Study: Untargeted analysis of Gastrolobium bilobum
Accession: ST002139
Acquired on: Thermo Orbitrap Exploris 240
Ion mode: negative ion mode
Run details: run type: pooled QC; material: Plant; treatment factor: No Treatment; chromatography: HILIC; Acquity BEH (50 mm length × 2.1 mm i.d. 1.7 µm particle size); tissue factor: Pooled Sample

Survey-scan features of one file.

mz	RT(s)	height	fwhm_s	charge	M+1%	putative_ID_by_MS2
263.0157	13	8.5e5	1	-	-
285.2072	13	5.8e5	1	1	19
197.0819	13	1.0e6	1	-	-
271.1916	13	7.7e5	1	1	17	C15H27O4-
185.0819	13	1.2e6	1	1	6	C9H13O4-
211.0976	13	1.1e6	1	1	12
257.1759	13	8.0e5	1	-	-
221.0819	13	6.8e5	1	-	-
205.0506	13	1.0e7	1	1	12
243.1602	13	2.7e6	1	-	-
341.1970	13	2.1e6	1	1	16
161.0608	13	8.1e5	1	-	-
91.0036	14	2.8e7	3	-	-
219.0146	14	1.5e7	1	1	8
347.1348	14	8.2e6	1	-	-
236.0048	14	4.9e6	1	1	7
208.9858	14	2.7e6	1	-	-
229.1445	14	1.9e6	1	1	12
273.0437	14	1.4e6	1	-	-
134.8947	14	1.4e6	4	-	-
339.1999	14	1.2e6	1	-	-
129.0193	14	1.0e6	1	-	-
210.9829	14	9.0e5	1	-	-
126.9050	14	7.5e5	1	-	-
227.0926	14	6.9e5	1	-	-
173.1183	14	2.8e7	1	1	9
343.2126	14	7.9e6	1	1	19
242.1762	14	5.2e6	1	1	14
325.1844	14	2.5e6	1	1	17
311.1687	14	2.0e6	1	1	22
215.1289	14	1.8e6	1	1	10
287.0021	14	1.5e6	1	-	-	C8H8NaO10-
171.0663	14	5.8e5	1	-	-
228.1605	14	2.3e6	1	-	-
329.1971	14	9.7e5	1	-	-
297.1530	14	8.1e5	1	-	-
153.0194	14	7.2e5	1	-	-
189.0769	14	6.2e5	1	-	-
323.1824	14	6.2e5	1	-	-
141.0194	14	5.6e5	1	-	-
272.1868	14	5.1e5	1	-	-
214.9653	14	5.0e5	1	-	-
157.0506	15	5.2e6	1	-	-
201.1132	15	1.6e6	1	-	-	C10H17O4-
269.1395	15	1.5e6	1	-	-
225.1496	15	1.0e6	1	-	-
187.0975	15	6.9e7	1	1	10
245.0965	15	2.8e6	1	1	11
214.1449	15	6.4e5	1	-	-
325.1295	15	6.0e5	1	-	-
225.1133	15	5.6e5	1	-	-
173.0819	15	9.2e6	1	1	10
175.0612	15	3.5e6	1	1	7
263.0157	15	2.4e6	1	-	-
200.0200	15	1.1e6	1	-	-
159.0663	15	8.5e5	1	-	-
193.0903	15	1.3e7	1	-	-
318.1241	15	1.2e6	1	-	-
421.1869	15	9.9e5	1	-	-
268.0310	16	3.4e6	1	-	-
236.0046	16	1.0e6	1	-	-
241.0121	16	9.8e5	1	-	-
277.1227	16	7.7e5	1	-	-
319.0282	16	5.5e5	1	-	-
61.9884	16	3.4e6	2	-	-
115.0037	16	2.9e6	1	1	4
340.1184	16	2.7e6	1	-	-
326.0730	16	1.0e6	1	-	-
91.0036	17	2.7e7	2	-	-
146.9659	17	1.8e6	2	-	-
159.0663	17	1.0e6	3	1	8
100.9336	17	5.0e6	1	-	-
101.9337	17	5.5e5	1	-	-
145.9236	17	5.1e5	1	-	-
116.9285	18	6.8e5	1	-	-
144.9234	18	4.7e6	2	-	-
116.9285	18	5.8e5	15	-	-
144.9234	19	4.6e6	2	-	-
289.0718	20	1.1e6	2	1	18
352.0675	20	5.5e5	2	1	18
173.0819	20	5.5e5	2	-	-
145.0506	20	1.3e6	3	1	8
91.0036	20	2.8e7	2	-	-
61.9884	21	3.9e6	1	-	-
115.0037	21	7.4e5	2	-	-
163.0401	21	7.1e5	2	1	14
61.9883	21	7.1e6	1	-	-
91.0036	22	2.9e7	3	1	3
115.0037	22	1.2e6	1	1	5
221.0455	22	6.7e6	2	1	13
306.0231	22	6.1e5	1	-	-
426.1156	22	5.0e5	2	1	19	C17H20N3O10-
248.9218	22	4.4e6	6	-	-
165.0193	22	2.9e6	2	1	10
434.2033	22	2.1e6	1	1	21
448.1825	22	1.7e6	1	1	20
432.1874	22	6.4e5	2	1	22
146.9659	23	6.4e6	6	-	-
183.0371	23	1.0e6	6	-	-
162.9399	23	1.0e6	6	-	-
231.9430	23	6.4e5	7	-	-
304.0862	23	6.2e5	2	-	-
248.8936	23	3.3e6	5	-	-
265.9120	23	3.2e6	5	-	-
124.9840	23	3.2e6	6	-	-
282.9022	23	1.5e6	5	1	9
241.8990	23	1.4e6	5	-	-
250.8917	23	1.4e6	5	-	-
420.1511	23	8.0e5	2	1	21
61.9883	23	1.0e8	2	1	0
243.8993	23	4.2e6	6	-	-
336.8791	24	6.9e5	5	-	-
304.0782	24	5.5e6	2	1	11
240.9021	24	6.2e5	6	-	-
450.1981	25	2.3e6	2	1	21
245.8948	25	1.6e6	6	-	-
357.0980	25	6.3e5	2	1	18	C19H17O7-
159.9191	25	1.2e6	5	-	-
193.0904	25	1.1e6	2	1	10
161.9136	26	2.4e7	5	1	0
396.1512	26	7.9e5	2	1	13
162.9138	26	2.8e6	5	1	13
202.0788	26	1.6e6	5	-	-
115.9207	26	1.0e6	5	-	-
61.9883	27	7.6e7	1	-	-
134.8946	27	2.3e6	7	-	-
136.8917	27	8.4e5	9	-	-
100.9336	27	4.8e6	8	-	-
448.1825	27	4.2e6	2	1	21
239.0925	27	5.7e5	2	1	14
91.0036	27	2.9e7	6	-	-
101.9337	28	5.0e5	1	-	-
61.9884	29	4.7e6	2	-	-
134.8947	29	1.3e6	5	-	-
100.9336	29	4.5e6	1	-	-
418.0992	29	5.6e5	2	1	21
145.9236	30	5.4e5	9	-	-
101.9337	30	5.4e5	2	-	-
448.1825	31	2.3e6	3	1	20
431.1924	31	1.2e6	3	1	21
145.9236	33	5.9e5	1	1	13
144.9234	33	5.4e6	13	1	2
61.9884	33	4.6e6	1	-	-
112.9856	33	2.3e6	18	-	-
159.0299	33	9.7e5	2	1	7
100.9336	33	6.2e6	4	-	-
190.9653	33	5.9e5	2	-	-
101.9337	34	7.6e5	7	-	-
175.0612	34	4.0e6	4	1	9
433.2081	34	1.3e6	5	1	22
450.1985	34	1.1e6	6	1	23
91.0036	34	2.9e7	6	-	-
61.9884	34	3.7e6	11	-	-
540.0995	35	7.7e5	5	1	24
477.1038	36	4.3e6	5	1	24
187.0612	36	1.4e6	2	1	9	C8H11O5-
161.0819	37	1.0e6	5	1	9
230.9602	38	5.3e5	2	-	-
131.0350	38	8.2e5	2	1	6
91.0036	40	2.8e7	1	-	-
100.9336	40	3.8e6	6	-	-
223.0613	42	1.2e6	19	-	-	C11H11O5-
91.0036	43	2.8e7	4	-	-
189.0405	43	3.1e6	3	1	8
157.0143	43	7.6e5	3	-	-
347.0984	44	1.4e6	4	1	16
364.0886	44	5.9e5	4	1	15
134.0472	44	5.1e5	1	-	-
61.9884	46	3.0e6	1	-	-
91.0036	46	2.9e7	2	1	0
134.8946	46	1.1e6	3	-	-
100.0040	46	7.3e5	1	1	5
129.0193	46	5.3e5	5	-	-
233.9724	47	5.1e6	5	1	10
112.9856	47	2.3e6	3	-	-
170.0239	47	1.3e6	5	1	8
231.0772	47	5.5e5	7	1	18
134.0472	47	1.5e7	3	1	7
197.0428	47	5.1e6	5	1	6
61.9884	47	3.6e6	2	-	-
248.0401	47	2.5e6	5	1	9
298.0370	48	6.6e5	5	1	11
134.8946	48	1.0e6	4	-	-
91.0036	49	2.9e7	2	-	-
281.0990	49	1.5e6	2	1	14
99.0087	49	9.4e5	4	-	-
218.1034	49	4.7e6	3	1	10
318.0287	49	1.6e6	3	1	17
129.0193	49	7.1e5	2	-	-
112.9857	50	2.0e6	2	-	-
111.0087	50	7.0e5	2	-	-
410.1305	50	2.3e6	3	1	16	C15H24NO12-
392.1200	50	1.0e6	3	1	24	C15H22NO11-
134.0472	50	1.4e7	4	-	-
142.9986	50	1.1e6	2	-	-
85.0294	50	5.1e5	1	-	-
292.0310	50	5.0e5	6	-	-
386.0728	51	5.7e5	4	-	-
142.9986	52	3.3e6	2	-	-
91.0036	52	3.3e7	5	-	-
272.9348	52	1.8e6	10	1	15
100.9336	53	3.3e6	4	-	-
78.9189	53	6.4e5	4	-	-
290.9450	54	5.7e6	9	-	-
355.0094	54	1.2e6	13	-	-
80.9168	54	8.2e5	5	-	-
270.9459	54	3.2e7	5	1	7
252.9353	54	2.7e6	5	1	7
178.8441	54	5.0e5	5	-	-
202.0788	55	4.1e6	6	-	-
256.0197	55	1.4e6	9	1	12
349.0307	55	1.1e6	6	1	21
306.0160	55	6.0e5	14	-	-
291.9460	55	8.7e5	9	1	16
477.1038	55	8.5e5	6	-	-	Isorhamnetin-3-O-glucoside, C22H22O12 [M-H]-
220.0180	55	6.8e5	7	-	-
287.1499	55	5.8e5	4	-	-
99.0087	55	1.4e7	8	1	6
71.0138	55	1.2e6	6	-	-
147.0299	55	7.7e5	6	-	-	C5H7O5-
173.0091	56	3.6e7	7	1	7
365.0361	56	3.1e7	6	1	14
91.0036	56	3.1e7	4	-	-
383.0468	56	1.9e7	6	1	14
228.9934	56	1.5e7	9	-	-
100.9336	56	4.7e6	9	-	-
144.9234	56	4.2e6	12	-	-
227.9998	56	3.5e6	9	-	-
85.0295	56	2.1e6	7	-	-	C4H5O2-
175.0247	56	1.1e6	6	-	-	C6H7O6-
166.9961	56	9.4e5	8	-	-	C5H4NaO5-
203.0820	56	6.4e5	5	-	-
145.9236	56	5.5e5	11	-	-
347.0256	56	2.8e7	6	1	15
237.0252	56	1.2e7	7	1	9
129.0193	56	8.0e6	7	-	-
191.0197	56	7.9e6	6	1	8
219.0146	56	7.7e6	7	-	-
142.9986	56	5.2e6	6	-	-
111.0088	56	5.0e6	6	-	-
61.9884	56	4.1e6	6	-	-
112.9881	56	2.6e6	7	-	-
101.9337	56	5.9e5	14	-	-
83.0138	56	5.7e5	6	-	-
254.0153	56	6.2e7	9	1	7
57.0346	56	1.2e6	7	-	-
145.0142	56	8.2e5	7	-	-
116.9285	56	7.5e5	8	-	-
236.0048	57	9.2e6	8	1	8	C6H6NO9-
256.9706	57	5.6e5	9	-	-
272.0260	57	5.4e5	9	-	-
226.9964	57	4.9e7	9	-	-
208.9858	57	3.3e6	8	1	10
229.9968	57	1.3e6	8	1	24
182.9701	57	5.3e5	9	-	-
240.9966	57	1.5e6	9	-	-	C7H6NaO8-
410.0212	57	7.7e5	6	-	-
61.9884	58	3.9e6	2	-	-
305.0126	58	5.9e6	14	-	-	C8H8F3O9-
92.0070	58	9.3e5	59	-	-
116.9285	59	5.9e5	4	-	-
91.0036	59	3.1e7	3	-	-
112.9881	59	1.0e6	3	-	-
339.0933	60	1.9e6	5	1	16	C12H19O11-
147.0663	60	5.8e5	4	-	-
89.0244	61	1.0e6	2	1	6	C3H5O3-
91.0036	62	3.0e7	1	-	-
312.0950	62	7.5e5	6	1	19	C11H14N5O6-
154.0623	62	5.6e5	5	-	-
317.1118	62	3.6e6	5	1	6
146.9660	62	6.1e5	4	-	-
276.0361	62	4.5e6	3	1	12
306.0579	62	2.7e6	2	1	11
279.0389	62	1.0e6	2	1	11
258.0256	63	2.4e6	2	1	12
328.0787	63	1.1e6	2	1	19
287.0021	63	9.0e5	2	1	10	C8H8NaO10-
281.0514	63	3.2e6	4	1	11	C9H13O10-
89.0244	63	1.4e6	2	-	-	C3H5O3-
321.0827	63	6.1e5	2	-	-
357.0553	63	5.1e5	2	1	16
263.0408	63	2.4e6	3	1	11
333.0941	63	1.6e6	3	-	-	C12H17N2O9-
61.9884	63	9.0e5	2	-	-
117.0193	63	7.9e5	2	-	-
142.9986	64	2.5e6	3	1	7
135.0313	64	9.8e5	5	-	-	C5H3N4O-
200.0678	64	1.4e6	4	-	-
195.0510	64	1.2e6	5	1	10
154.0623	64	9.2e5	2	-	-
194.1034	65	1.3e7	3	1	8	C7H16NO5-
149.0455	65	8.4e5	4	1	9
111.0088	65	7.9e5	2	-	-	C5H3O3-
289.0678	65	9.5e6	3	1	13
243.0622	65	9.3e6	3	1	11
61.9884	65	6.5e5	1	-	-
361.0889	66	1.1e7	2	1	19
291.0359	66	3.2e6	2	1	14
338.1458	66	1.8e6	2	1	25
117.0193	66	3.1e7	2	1	8
91.0036	67	3.1e7	5	-	-
309.0464	67	1.4e7	2	1	14
73.0295	67	5.1e5	3	1	10
257.0279	67	1.0e6	2	1	15
306.0580	67	1.3e6	2	1	8
347.0733	68	1.2e6	2	1	15
201.9969	68	5.7e5	2	1	9
91.0036	68	3.0e7	2	-	-
59.0138	68	1.1e6	2	-	-
277.0202	69	5.7e5	5	-	-
295.0307	69	1.1e7	5	1	11
112.9860	69	1.6e6	1	-	-
103.0037	69	1.3e7	6	1	4
189.0768	69	9.3e5	3	1	7	C8H13O5-
435.2237	69	7.3e5	12	1	24
59.0138	70	1.2e6	2	-	-
313.0414	70	7.2e5	5	1	11
202.9289	70	6.5e5	5	-	-
243.9317	70	5.5e5	5	-	-
146.9660	71	5.4e5	10	-	-
427.1457	72	5.3e5	4	1	20	C16H27O13-
369.1403	72	5.7e5	3	1	14
386.1306	72	5.5e5	4	1	14
292.0675	73	2.4e6	3	1	12
350.0730	73	2.4e6	3	1	15
309.0576	73	3.5e6	3	1	10
282.0386	73	9.0e5	3	1	13
100.9336	73	2.2e6	6	-	-
144.9234	73	2.0e6	5	-	-
283.0308	73	5.6e5	6	-	-
91.0036	74	3.1e7	3	-	-
254.0154	75	4.7e6	12	1	8
305.0126	75	1.6e6	12	-	-
433.2079	75	7.8e5	2	1	23
236.0048	75	7.0e5	12	-	-
226.9964	76	2.9e6	8	-	-
99.0087	76	6.3e5	2	-	-
279.0358	77	2.8e6	3	1	12
186.9340	77	9.4e5	3	-	-
261.0250	77	7.1e5	2	1	11
87.0087	78	4.3e6	3	1	4
214.0218	78	1.1e6	2	1	6
447.1509	78	5.9e5	2	1	24
265.0191	78	5.1e5	2	1	8
151.0261	78	7.3e6	2	1	6
250.9514	78	1.4e6	2	-	-
91.0036	79	3.3e7	3	-	-
116.9285	79	6.2e5	2	-	-
157.0367	80	2.6e7	2	1	4
225.0241	80	1.1e6	3	1	8
114.0309	80	6.0e5	2	-	-
100.9336	80	3.6e6	6	-	-
144.9234	80	3.2e6	8	-	-
315.0808	80	2.2e6	2	1	9
220.0323	80	1.3e6	3	-	-
173.9262	80	9.3e5	2	-	-
129.9364	80	5.2e5	2	-	-
116.9285	80	8.0e5	2	-	-
193.0134	80	1.1e6	3	-	-
475.1822	80	7.5e5	2	1	18
116.9285	81	6.8e5	3	-	-
254.0154	82	3.5e6	6	1	7
182.9886	82	3.3e6	34	-	-
297.1192	82	7.0e5	2	1	12
421.1652	82	5.5e5	2	1	22	C17H29N2O8S-
461.1666	83	1.4e6	2	1	21
100.9336	83	2.7e6	1	-	-
478.1567	83	9.4e5	2	1	22
451.1377	83	5.8e5	2	1	18
91.0036	84	3.5e7	4	-	-
116.9285	84	5.6e5	2	-	-
134.8947	84	5.3e5	5	-	-
100.9336	84	2.5e6	1	-	-
146.9660	84	5.2e5	4	-	-
77.0044	84	3.7e6	2	1	2
372.1149	84	8.4e5	2	1	14
176.9297	85	3.2e6	2	-	-
91.0036	86	3.4e7	1	-	-
686.1572	86	1.1e6	3	-	-
100.9336	87	3.3e6	4	-	-
144.9234	87	2.8e6	2	-	-
387.1661	87	1.5e6	2	1	22
450.1617	87	5.4e5	2	1	22
623.1615	88	5.7e6	4	1	31
94.9808	88	5.5e5	1	-	-
91.0036	88	3.4e7	2	-	-
133.0506	88	9.7e5	2	-	-
144.9234	88	2.7e6	2	-	-
325.0778	89	5.1e5	6	-	-
181.0176	89	6.8e5	6	-	-
267.0661	89	5.9e5	1	1	17
184.0615	89	1.2e6	2	1	9
144.9235	89	2.6e6	7	-	-
100.9336	90	2.9e6	3	-	-
191.0197	90	1.6e6	3	1	7
593.1510	90	9.2e5	2	1	28	kaempferol-3-O-rutinoside, C27H30O15 [M-H]-
133.0506	91	1.4e6	7	1	6
91.0036	92	3.6e7	4	-	-
242.0518	92	5.8e5	5	1	8
267.0735	92	5.2e5	2	1	21
